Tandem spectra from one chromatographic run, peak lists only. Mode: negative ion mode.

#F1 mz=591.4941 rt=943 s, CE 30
53.9518 65
125.1472 84
152.9989 75
201.1179 78
274.2656 74
415.2187 79
455.4066 79
468.5452 76
523.5105 100

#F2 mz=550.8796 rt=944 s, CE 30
59.0127 100
80.0743 55
104.1273 55
108.9302 52
148.1597 57
194.2061 54
281.7863 70
294.0445 53
483.4406 62

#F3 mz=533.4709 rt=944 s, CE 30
58.0449 81
76.8857 83
152.0753 85
178.0647 89
198.1803 88
213.9062 77
245.2334 97
374.0389 93
453.1056 86
494.2255 100

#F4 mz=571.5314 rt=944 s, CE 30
91.0207 18
101.0648 17
101.0691 23
112.0098 17
212.7799 100
212.7939 28
260.1941 17
405.4959 17
423.8658 17
566.7709 22

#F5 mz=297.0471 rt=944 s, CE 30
90.1090 9
106.9272 8
160.9750 13
192.8931 12
232.9239 16
266.0752 9
270.7132 8
281.0167 21
294.2750 9
297.0475 100

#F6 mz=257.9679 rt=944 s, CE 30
56.0453 5
128.0092 100
145.9404 10
162.9921 6
171.9554 16

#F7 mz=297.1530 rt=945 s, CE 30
50.0729 1
100.0694 1
149.0089 2
179.9214 1
232.9246 1
264.9847 1
281.0162 3
297.1530 100

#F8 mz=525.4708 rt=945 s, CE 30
61.9761 9
80.9877 8
91.0210 57
93.0003 13
166.9663 8
198.0063 7
210.8828 100
264.0869 8
509.4392 70
512.2048 9

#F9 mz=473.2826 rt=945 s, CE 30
52.0744 4
200.8855 5
302.9819 5
473.2821 100

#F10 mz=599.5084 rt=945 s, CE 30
91.0210 100
138.8851 62
178.8921 62
282.2600 64
376.8411 66
379.7890 74
442.3556 68
483.3629 70
515.8798 71
573.3367 67

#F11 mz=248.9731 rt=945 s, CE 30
112.9846 1
248.9731 100

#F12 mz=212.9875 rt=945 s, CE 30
112.9844 7
118.9231 25
122.8677 4
128.0092 100
168.9887 35
210.8026 43
210.8151 6

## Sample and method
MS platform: Thermo Q Exactive HF-X Orbitrap
Run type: pooled QC
Method: reversed phase C30, polarity switching
This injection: sample source: Plasma VLDL Fraction; sec fraction: QC Pool; chromatography: Reversed phase; Thermo Accucore C30 (150 x 2.1 mm, 2.6 µm); material: Blood (plasma)
Title: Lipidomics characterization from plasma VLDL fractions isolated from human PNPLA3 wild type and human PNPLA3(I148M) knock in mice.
